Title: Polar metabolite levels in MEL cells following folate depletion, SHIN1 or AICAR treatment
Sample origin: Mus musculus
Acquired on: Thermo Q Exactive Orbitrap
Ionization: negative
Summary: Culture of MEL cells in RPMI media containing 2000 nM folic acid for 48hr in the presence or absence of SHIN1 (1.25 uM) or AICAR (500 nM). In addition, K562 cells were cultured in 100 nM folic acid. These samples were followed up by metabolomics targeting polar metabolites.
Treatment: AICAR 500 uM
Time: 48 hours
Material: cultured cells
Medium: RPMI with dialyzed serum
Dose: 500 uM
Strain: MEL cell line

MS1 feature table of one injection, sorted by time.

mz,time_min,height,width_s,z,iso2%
520.121,10.13,6.1e5,16,1,-
764.088,10.13,5.6e5,11,1,-
234.025,10.13,5.4e5,14,-,-
201.004,10.13,4.4e5,14,-,-
344.026,10.13,2.5e5,14,-,-
411.068,10.13,2.4e5,16,-,-
119.035,10.13,2.2e5,36,-,-
524.100,10.13,2.0e5,16,-,-
858.189,10.13,1.7e5,9,1,-
545.076,10.13,1.6e5,14,-,-
243.014,10.13,1.5e5,16,-,-
656.111,10.13,1.4e5,9,-,-
179.019,10.13,1.4e5,32,-,-
510.104,10.13,1.3e5,15,1,5
249.061,10.13,1.0e5,14,-,-
144.975,10.13,9.5e4,20,-,-
510.073,10.13,9.3e4,26,-,-
515.066,10.15,2.9e5,12,1,-
192.990,10.17,9.2e5,11,-,-
168.024,10.17,6.9e5,14,-,-
415.033,10.17,4.8e5,16,-,-
138.980,10.17,4.2e5,14,-,-
428.026,10.17,3.6e5,16,-,-
78.957,10.17,3.4e5,14,-,-
84.265,10.17,3.3e5,14,-,-
75.016,10.17,2.8e5,11,-,-
75.014,10.17,2.5e5,11,-,-
572.088,10.17,1.9e5,11,-,-
341.048,10.17,1.8e5,11,-,-
441.029,10.17,1.5e5,16,-,-
460.072,10.17,1.3e5,14,-,-
683.107,10.17,1.0e5,9,-,-
529.081,10.21,8.7e5,16,1,-
71.014,10.21,7.1e5,14,-,-
487.099,10.21,6.2e5,14,1,-
697.103,10.21,5.5e5,16,1,-
158.993,10.21,4.1e5,14,-,-
337.082,10.21,3.9e5,14,-,-
547.092,10.21,3.4e5,14,-,-
499.071,10.21,2.5e5,11,-,-
152.996,10.21,2.1e5,16,-,-
293.051,10.21,1.8e5,41,-,-
337.223,10.21,1.6e5,11,-,-
375.011,10.21,1.4e5,11,-,-
377.035,10.21,1.1e5,14,-,-
378.067,10.21,1.0e5,18,-,-
334.078,10.24,1.0e6,21,1,-
364.052,10.24,3.9e5,23,-,-
944.141,10.24,3.0e5,11,-,-
366.082,10.24,1.8e5,11,-,-
90.028,10.24,1.3e5,14,-,-
323.028,10.24,1.2e5,9,-,-
219.051,10.24,1.2e5,18,-,-
507.053,10.26,4.2e5,9,1,-
202.072,10.28,4.5e5,16,-,-
203.067,10.28,2.3e5,11,-,-
331.007,10.28,2.2e5,9,-,-
243.098,10.28,1.7e5,11,-,-
306.066,10.28,1.6e5,11,-,-
514.082,10.28,1.6e5,8,1,-
73.029,10.28,1.4e5,16,-,-
382.079,10.28,1.2e5,14,-,-
141.019,10.28,1.1e5,55,-,-
279.035,10.28,1.1e5,32,-,-
290.088,10.28,8.5e4,16,-,-
143.994,10.32,1.0e6,11,-,-
176.020,10.32,6.9e5,14,-,-
72.009,10.32,4.8e5,11,-,-
219.014,10.32,4.3e5,23,-,-
379.029,10.32,3.9e5,11,-,-
346.018,10.32,3.7e5,9,-,-
157.014,10.32,2.0e5,25,-,-
204.015,10.32,1.9e5,14,-,-
236.041,10.32,1.9e5,14,-,-
628.058,10.32,1.8e5,14,-,-
347.001,10.32,1.7e5,9,-,-
322.044,10.32,1.7e5,14,-,-
338.988,10.32,1.3e5,9,-,-
214.035,10.32,1.2e5,18,-,-
356.046,10.32,1.1e5,11,-,-
246.025,10.32,9.9e4,18,-,-
116.959,10.32,8.7e4,34,-,-
321.094,10.32,8.3e4,18,-,-
231.014,10.36,1.1e6,14,1,-
258.038,10.36,1.1e6,11,-,-
231.051,10.36,9.9e5,12,1,-
111.009,10.36,8.7e5,23,1,-
335.042,10.36,5.5e5,18,1,-
343.042,10.36,4.4e5,14,1,-
143.035,10.36,3.8e5,14,-,-
427.053,10.36,3.1e5,14,-,-
171.041,10.36,2.1e5,14,-,-
83.014,10.36,1.6e5,23,-,-
249.025,10.36,1.6e5,21,-,-
260.088,10.36,1.6e5,25,-,-
218.030,10.36,1.5e5,39,-,-
334.046,10.36,1.3e5,18,-,-
229.046,10.36,1.1e5,14,-,-
383.046,10.40,9.0e5,18,1,-
409.043,10.40,8.3e5,14,1,-
401.057,10.40,8.2e5,18,1,-
353.053,10.40,4.6e5,18,1,-
85.029,10.40,3.4e5,30,-,-
371.047,10.40,2.8e5,34,-,-
419.068,10.40,2.7e5,18,-,-
408.046,10.40,1.9e5,14,-,-
248.041,10.40,1.7e5,21,-,-
390.036,10.40,1.4e5,14,-,-
294.993,10.40,1.3e5,21,-,-
389.057,10.40,1.3e5,21,-,-
352.057,10.40,1.1e5,21,-,-
397.043,10.40,1.0e5,18,-,-
135.033,10.40,9.9e4,9,-,-
353.036,10.40,9.7e4,30,-,-
232.924,10.40,9.3e4,39,-,-
323.042,10.40,9.0e4,18,-,-
275.040,10.44,4.1e5,59,1,-
229.083,10.44,2.3e5,14,-,-
489.993,10.44,2.1e5,16,-,-
153.030,10.44,2.0e5,16,-,-
152.980,10.44,1.9e5,18,-,-
245.029,10.44,1.8e5,21,-,-
390.981,10.44,1.3e5,16,-,-
378.032,10.44,1.2e5,18,-,-
367.052,10.44,1.1e5,18,-,-
372.970,10.44,8.2e4,16,-,-
407.027,10.47,8.1e5,14,1,-
247.030,10.47,7.7e5,14,-,-
239.016,10.47,6.9e5,14,-,-
425.038,10.47,4.9e5,14,-,-
406.031,10.47,2.2e5,12,-,-
350.073,10.47,1.9e5,23,-,-
424.041,10.47,1.5e5,14,-,-
135.971,10.47,9.8e4,25,-,-
341.072,10.51,6.6e5,23,1,-
351.037,10.51,6.5e5,14,1,-
260.041,10.51,5.3e5,14,-,-
423.022,10.51,5.0e5,9,-,-
320.062,10.51,3.4e5,14,-,-
382.550,10.51,3.2e5,14,-,-
153.019,10.51,2.7e5,16,-,-
415.036,10.51,2.5e5,9,-,-
330.046,10.51,2.4e5,41,-,-
204.999,10.51,2.3e5,43,-,-
228.997,10.51,2.2e5,14,-,-
96.977,10.51,2.1e5,53,-,-
410.563,10.51,2.1e5,14,-,-
399.042,10.51,2.1e5,12,-,-
325.077,10.51,1.9e5,21,-,-
254.697,10.51,1.8e5,12,-,-
350.041,10.51,1.5e5,14,-,-
422.026,10.51,1.5e5,9,-,-
310.988,10.51,1.4e5,12,-,-
394.063,10.51,1.4e5,14,-,-
866.128,10.51,1.3e5,14,-,-
295.030,10.51,1.2e5,14,-,-
258.025,10.51,1.1e5,16,-,-
453.111,10.51,1.0e5,12,-,-
76.012,10.51,8.3e4,14,-,-
185.009,10.55,1.0e6,25,1,-
172.958,10.55,4.7e5,48,-,-
229.011,10.55,3.4e5,21,-,-
409.052,10.55,3.1e5,12,-,-
116.983,10.55,2.8e5,48,-,-
332.062,10.55,2.7e5,28,-,-
336.057,10.55,2.5e5,39,-,-
188.020,10.55,2.4e5,12,-,-
432.558,10.55,1.9e5,14,-,-
276.072,10.55,1.9e5,12,-,-
293.175,10.55,1.8e5,82,-,-
358.041,10.55,1.7e5,12,-,-
245.971,10.55,1.6e5,14,-,-
123.902,10.55,1.6e5,30,-,-
182.993,10.55,1.6e5,25,-,-
346.041,10.55,1.4e5,32,-,-
247.045,10.55,1.4e5,16,-,-
228.051,10.55,1.1e5,14,-,-
167.997,10.55,1.0e5,9,-,-
116.928,10.55,8.7e4,12,-,-
395.027,10.59,8.8e5,14,1,-
100.985,10.59,5.1e5,137,-,-
369.031,10.59,3.4e5,12,-,-
376.020,10.59,2.9e5,12,-,-
394.031,10.59,2.5e5,21,-,-
242.030,10.59,2.1e5,14,-,-
385.025,10.59,1.7e5,9,-,-
201.051,10.59,1.5e5,14,-,-
198.954,10.59,1.4e5,25,-,-
154.947,10.59,1.4e5,25,-,-
184.025,10.59,1.2e5,14,-,-
387.041,10.59,1.1e5,9,-,-
100.040,10.59,9.1e4,37,-,-
103.003,10.63,9.6e5,16,-,-
365.017,10.63,7.7e5,11,1,-
320.030,10.63,5.6e5,23,-,-
358.955,10.63,1.8e5,16,-,-
347.007,10.63,9.0e4,11,-,-
249.042,10.63,8.9e4,9,-,-
371.017,10.67,2.4e5,16,-,-
350.053,10.67,1.8e5,11,-,-
